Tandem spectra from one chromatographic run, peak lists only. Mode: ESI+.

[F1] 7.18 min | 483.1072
465.067;100%, 463.007;79%, 466.072;29%, 388.982;25%, 451.171;23%, 383.084;22%, 407.095;17%, 198.772;17%, 211.975;16%, 424.095;15%, 425.021;15%, 435.241;15%, 391.022;15%, 406.805;12%, 172.866;12%, 420.022;12%, 364.084;11%, 437.022;10%, 368.969;10%, 267.991;10%, 192.897;10%, 453.134;10%, 359.053;9%, 467.213;9%, 414.834;8%, 466.976;8%, 361.772;8%, 229.052;8%, 434.022;8%, 361.021;7%, 438.991;7%, 436.022;7%, 226.834;7%, 306.837;7%, 460.148;7%, 284.991;6%

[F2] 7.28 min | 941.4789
481.114;100%, 483.115;87%, 482.109;32%, 479.111;19%, 484.105;15%, 497.126;14%, 480.094;10%, 465.087;9%, 485.072;6%, 922.367;5%, 495.100;5%

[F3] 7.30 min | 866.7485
849.229;100%, 830.335;85%, 413.084;64%, 848.335;64%, 831.321;63%, 847.360;56%, 850.271;56%, 552.982;46%, 829.243;44%, 848.114;41%, 687.085;38%, 482.042;33%, 412.104;31%, 497.173;30%, 504.866;29%, 851.428;27%, 804.496;25%, 585.241;25%, 733.187;24%, 850.506;24%, 817.836;22%, 721.282;22%, 849.553;22%, 554.119;21%, 732.241;21%, 395.017;21%, 723.209;21%, 795.492;21%, 690.274;20%, 529.123;20%, 831.024;20%, 829.765;19%, 425.090;18%, 408.993;18%, 387.865;18%, 691.388;18%

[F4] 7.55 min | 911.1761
497.118;100%, 436.974;40%, 498.111;33%, 465.132;30%, 849.452;29%, 467.076;27%, 891.528;26%, 439.077;23%, 893.284;19%, 821.427;17%, 483.243;15%, 437.950;15%, 838.377;14%, 909.386;13%, 468.125;12%, 892.496;12%, 495.148;12%, 850.413;12%, 453.000;11%, 466.086;11%, 893.541;10%, 451.048;10%, 467.838;10%, 892.280;10%, 894.534;9%, 852.370;8%, 733.191;8%, 876.322;8%, 487.795;8%, 645.147;8%, 878.303;8%, 846.650;8%, 851.424;8%, 771.131;8%, 830.384;8%, 721.710;7%

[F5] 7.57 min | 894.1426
875.458;100%, 876.440;73%, 436.984;57%, 479.123;54%, 877.415;43%, 480.079;20%, 848.184;18%, 453.031;15%, 874.264;14%, 832.398;12%, 791.968;8%, 765.166;8%, 435.839;8%, 689.116;7%, 621.272;7%, 860.248;7%, 858.430;7%, 451.034;7%, 712.209;7%, 814.303;7%, 310.116;6%, 503.936;6%, 437.955;6%, 874.532;6%, 863.287;6%, 721.357;6%, 793.647;6%, 419.058;6%, 318.928;5%, 434.904;5%, 728.085;5%, 483.994;5%, 481.022;5%, 720.366;5%, 847.433;5%, 829.774;5%

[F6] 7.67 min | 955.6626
497.126;100%, 481.108;37%, 498.102;27%, 482.119;10%, 371.051;5%

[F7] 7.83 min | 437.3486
302.955;100%, 303.866;22%, 297.012;12%, 251.303;10%, 302.241;9%, 348.962;8%, 136.959;8%, 317.147;6%, 419.072;6%, 262.897;5%, 420.029;5%, 260.993;5%, 228.866;4%

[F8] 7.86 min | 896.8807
436.992;100%, 481.109;53%, 482.075;17%, 483.077;14%, 438.007;12%

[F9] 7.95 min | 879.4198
436.972;100%, 437.961;32%, 465.071;26%, 466.076;8%, 464.058;4%

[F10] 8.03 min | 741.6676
268.160;100%, 371.133;67%, 723.353;15%, 269.130;15%, 372.153;11%, 725.290;11%, 724.293;10%, 373.194;6%, 456.197;4%, 356.960;4%, 697.149;4%

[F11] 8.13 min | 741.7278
723.277;100%, 724.315;46%, 661.151;43%, 679.110;43%, 725.080;36%, 695.183;34%, 522.084;33%, 306.147;30%, 654.117;30%, 359.991;28%, 695.928;27%, 437.055;26%, 377.022;26%, 724.075;25%, 483.938;25%, 679.712;25%, 643.689;24%, 667.241;24%, 666.221;23%, 258.960;23%, 625.084;21%, 600.180;21%, 721.934;21%, 557.210;20%, 437.917;20%, 682.837;20%, 462.084;20%, 617.146;19%, 683.153;19%, 725.320;19%, 503.991;19%, 705.494;19%, 722.434;18%, 677.521;18%, 607.053;18%, 668.060;18%

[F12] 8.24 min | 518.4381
183.957;100%, 500.136;72%, 501.163;20%

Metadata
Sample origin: Fungi
Instrument: amaZon X
Preparation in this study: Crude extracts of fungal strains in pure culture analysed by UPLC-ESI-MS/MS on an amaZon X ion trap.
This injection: method: UPLC-ESI-MS/MS, amaZon X; material: crude extract of pure fungal culture; setting: root endosphere isolate
Title: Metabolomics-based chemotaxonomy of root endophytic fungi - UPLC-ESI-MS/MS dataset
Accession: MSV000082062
